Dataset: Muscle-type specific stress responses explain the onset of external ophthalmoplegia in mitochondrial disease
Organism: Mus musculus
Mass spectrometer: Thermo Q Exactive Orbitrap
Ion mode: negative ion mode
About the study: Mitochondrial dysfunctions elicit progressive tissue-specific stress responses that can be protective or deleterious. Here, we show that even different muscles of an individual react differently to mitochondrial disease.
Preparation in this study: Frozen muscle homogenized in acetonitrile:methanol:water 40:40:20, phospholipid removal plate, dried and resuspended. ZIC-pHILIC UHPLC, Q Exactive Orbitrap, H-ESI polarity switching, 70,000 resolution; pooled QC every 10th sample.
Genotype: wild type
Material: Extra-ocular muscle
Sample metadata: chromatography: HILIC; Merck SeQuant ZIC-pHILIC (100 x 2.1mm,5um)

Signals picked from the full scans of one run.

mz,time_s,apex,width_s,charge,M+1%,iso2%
60.997,893,1.3e6,17,-,-,-
116.960,895,2.2e6,26,-,-,-
131.083,896,3.5e5,24,-,-,-
139.976,898,1.4e6,17,-,-,-
59.025,905,2.5e5,11,-,-,-
115.040,907,3.6e5,43,-,-,-
133.014,908,2.5e5,6,-,-,-
227.202,910,3.4e5,22,-,-,-
179.056,910,2.8e5,15,-,-,-
156.940,910,2.1e5,17,-,-,-
213.078,915,2.9e5,6,-,-,-
134.925,915,2.1e5,9,-,-,-
143.071,916,2.1e5,11,-,-,-
198.905,916,2.1e5,12,-,-,-
116.929,917,2.4e5,18,-,-,-
154.062,917,2.0e5,12,-,-,-
94.993,918,1.8e5,13,-,-,-
62.013,921,2.4e5,26,-,-,-
91.649,922,1.8e5,21,-,-,-
112.938,924,1.1e6,13,-,-,-
61.006,925,3.2e6,6,-,-,-
213.078,925,2.3e5,32,-,-,-
56.996,927,2.4e5,5,-,-,-
94.981,930,1.2e6,199,-,-,-
134.926,930,1.9e5,12,-,-,-
98.967,933,1.8e5,8,-,-,-
91.022,934,1.4e6,209,-,-,-
61.012,934,3.2e5,8,-,-,-
198.905,934,1.8e5,7,-,-,-
59.985,935,2.5e5,12,-,-,-
101.025,938,2.8e5,71,-,-,-
103.015,938,2.3e5,14,-,-,-
114.056,938,2.1e5,11,-,-,-
103.040,938,2.1e5,11,-,-,-
56.996,941,2.1e5,8,-,-,-
133.014,943,3.5e5,75,-,-,-
61.005,944,1.5e6,8,-,-,-
102.056,946,3.2e5,50,-,-,-
116.929,948,2.6e5,20,-,-,-
60.996,950,2.3e6,6,-,-,-
156.012,950,4.7e5,33,-,-,-
61.006,952,4.9e6,6,-,-,-
179.056,952,2.4e5,13,-,-,-
60.990,953,2.3e6,14,-,-,-
61.005,954,2.5e6,6,-,-,-
60.998,954,1.2e6,14,-,-,-
103.015,956,2.6e5,14,-,-,-
233.154,956,2.3e5,12,-,-,-
87.045,957,1.4e5,10,-,-,-
115.040,960,3.7e5,21,-,-,-
213.078,960,2.6e5,20,-,-,-
72.970,961,2.4e5,17,-,-,-
117.020,961,2.2e5,12,-,-,-
61.006,962,4.8e6,6,-,-,-
191.020,965,1.8e6,115,-,-,-
194.946,965,3.3e5,8,-,-,-
85.030,965,3.1e5,119,-,-,-
74.025,965,2.4e5,45,-,-,-
139.976,966,3.7e5,17,-,-,-
134.961,967,2.7e5,14,-,-,-
145.098,968,1.9e6,15,-,-,-
61.057,968,3.1e5,13,-,-,-
98.967,969,1.7e5,12,-,-,-
59.997,971,1.8e5,12,-,-,-
60.980,974,3.6e6,4,-,-,-
160.949,974,2.4e5,11,-,-,-
60.021,975,2.2e5,15,-,-,-
87.045,975,2.1e5,13,-,-,-
60.988,976,1.3e6,7,-,-,-
59.997,978,2.1e5,25,-,-,-
338.989,979,4.3e5,108,-,-,-
179.056,980,2.3e5,14,-,-,-
74.025,991,3.0e5,26,-,-,-
134.961,992,2.3e5,15,-,-,-
147.030,992,1.7e5,8,-,-,-
60.981,997,3.6e6,10,-,-,-
60.021,998,2.6e5,56,-,-,-
152.927,998,2.3e5,18,-,-,-
98.025,998,1.7e5,15,-,-,-
100.986,999,2.0e5,10,-,-,-
213.078,1001,2.8e5,13,-,-,-
87.045,1001,1.8e5,13,-,-,-
59.997,1004,2.5e5,27,-,-,-
131.083,1006,3.8e5,15,-,-,-
60.988,1007,2.0e6,8,-,-,-
173.104,1009,3.3e6,18,1,11,-
74.994,1009,5.9e5,20,-,-,-
60.989,1016,1.2e6,19,-,-,-
179.056,1016,2.5e5,13,-,-,-
78.959,1018,3.6e5,34,-,-,-
134.961,1019,3.2e5,11,-,-,-
60.930,1020,3.9e5,100,-,-,-
74.025,1020,3.0e5,19,-,-,-
117.020,1020,1.7e5,17,-,-,-
213.078,1022,2.4e5,21,-,-,-
115.040,1023,3.3e5,15,-,-,-
101.025,1023,2.6e5,44,-,-,-
100.986,1026,2.4e5,17,-,-,-
136.950,1028,2.5e5,36,-,-,-
199.170,1028,1.9e5,11,-,-,-
59.985,1029,2.3e5,18,-,-,-
60.996,1030,1.1e6,7,-,-,-
194.946,1031,2.9e5,23,-,-,-
179.056,1036,2.3e5,10,-,-,-
117.019,1041,2.5e5,8,-,-,-
87.045,1042,2.0e5,12,-,-,-
60.999,1043,1.3e6,5,-,-,-
199.170,1048,1.6e5,7,-,-,-
61.005,1049,3.4e6,5,-,-,-
59.985,1053,2.7e5,17,-,-,-
135.045,1053,1.9e5,18,-,-,-
233.155,1053,1.9e5,8,-,-,-
59.014,1055,1.6e6,94,-,-,-
60.988,1055,1.1e6,14,-,-,-
100.986,1058,2.0e5,21,-,-,-
91.649,1060,1.7e5,10,-,-,-
61.005,1061,4.3e6,8,-,-,-
73.030,1061,2.0e5,19,-,-,-
102.056,1063,2.2e5,14,-,-,-
60.955,1069,2.7e5,11,-,-,-
227.202,1072,3.0e5,33,-,-,-
179.056,1073,2.3e5,7,-,-,-
60.021,1076,2.5e5,69,-,-,-
60.011,1076,2.4e5,6,-,-,-
60.943,1078,3.6e5,13,-,-,-
60.981,1084,3.8e6,6,-,-,-
60.988,1084,1.4e6,12,-,-,-
134.961,1084,2.0e5,30,-,-,-
73.030,1086,1.7e5,13,-,-,-
60.995,1087,4.8e6,6,-,-,-
60.999,1091,9.8e5,8,-,-,-
85.030,1092,3.1e5,69,-,-,-
87.045,1096,1.8e5,7,-,-,-
101.025,1096,1.6e5,26,-,-,-
213.078,1098,3.0e5,35,-,-,-
60.955,1103,2.7e5,35,-,-,-
213.078,1111,2.3e5,8,-,-,-
128.035,1112,1.8e5,5,-,-,-
102.056,1113,3.2e5,48,-,-,-
87.045,1116,2.2e5,11,-,-,-
60.988,1119,1.5e6,8,-,-,-
213.078,1119,2.7e5,76,-,-,-
227.202,1119,1.9e5,18,-,-,-
152.927,1122,3.7e5,64,-,-,-
103.016,1124,1.8e5,10,-,-,-
91.649,1124,1.5e5,35,-,-,-
59.985,1125,3.0e5,24,-,-,-
101.025,1126,2.3e5,11,-,-,-
136.949,1126,2.1e5,11,-,-,-
60.930,1129,3.4e5,38,-,-,-
60.021,1129,2.3e5,37,-,-,-
59.997,1134,2.4e5,56,-,-,-
59.014,1138,1.6e6,113,-,-,-
129.092,1142,2.4e5,30,-,-,-
117.020,1142,2.2e5,14,-,-,-
91.022,1144,1.5e6,314,-,-,-
86.025,1144,1.8e5,8,-,-,-
143.071,1144,1.7e5,10,-,-,-
120.972,1146,2.1e5,20,-,-,-
134.961,1148,2.9e5,119,-,-,-
101.025,1148,2.3e5,14,-,-,-
100.986,1150,1.9e5,20,-,-,-
74.025,1150,1.7e5,17,-,-,-
71.014,1153,1.8e5,10,-,-,-
91.649,1154,1.7e5,11,-,-,-
100.986,1158,2.2e5,29,-,-,-
179.056,1158,1.7e5,17,-,-,-
171.139,1166,1.8e5,6,-,-,-
87.045,1172,2.0e5,21,-,-,-
60.021,1174,2.2e5,80,-,-,-
86.025,1175,2.0e5,6,-,-,-
117.020,1177,1.8e5,8,-,-,-
129.092,1179,2.6e5,25,-,-,-
59.985,1179,2.3e5,17,-,-,-
60.989,1181,1.6e6,8,-,-,-
86.025,1190,2.6e5,15,-,-,-
227.202,1190,2.2e5,37,-,-,-
114.056,1190,1.7e5,12,-,-,-
74.025,1190,1.6e5,17,-,-,-
91.648,1192,1.5e5,11,-,-,-
61.006,1194,2.9e6,6,-,-,-
101.025,1200,2.4e5,13,-,-,-
78.959,1200,1.6e5,19,-,-,-
60.998,1202,9.5e5,15,-,-,-
116.072,1203,3.3e5,62,-,-,-
213.078,1204,2.5e5,12,-,-,-
75.009,1205,2.7e5,54,-,-,-
120.972,1206,3.2e5,62,-,-,-
74.025,1206,2.7e5,19,-,-,-
59.985,1208,2.9e5,39,-,-,-
59.025,1212,1.6e5,10,-,-,-
143.071,1212,1.5e5,8,-,-,-
116.960,1218,2.0e5,15,-,-,-
114.056,1218,1.9e5,15,-,-,-
87.045,1221,2.5e5,30,-,-,-
103.015,1224,1.2e5,10,-,-,-
60.930,1225,3.9e5,29,-,-,-
213.078,1227,2.4e5,26,-,-,-
85.030,1229,3.1e5,101,-,-,-
94.981,1233,8.7e5,25,-,-,-
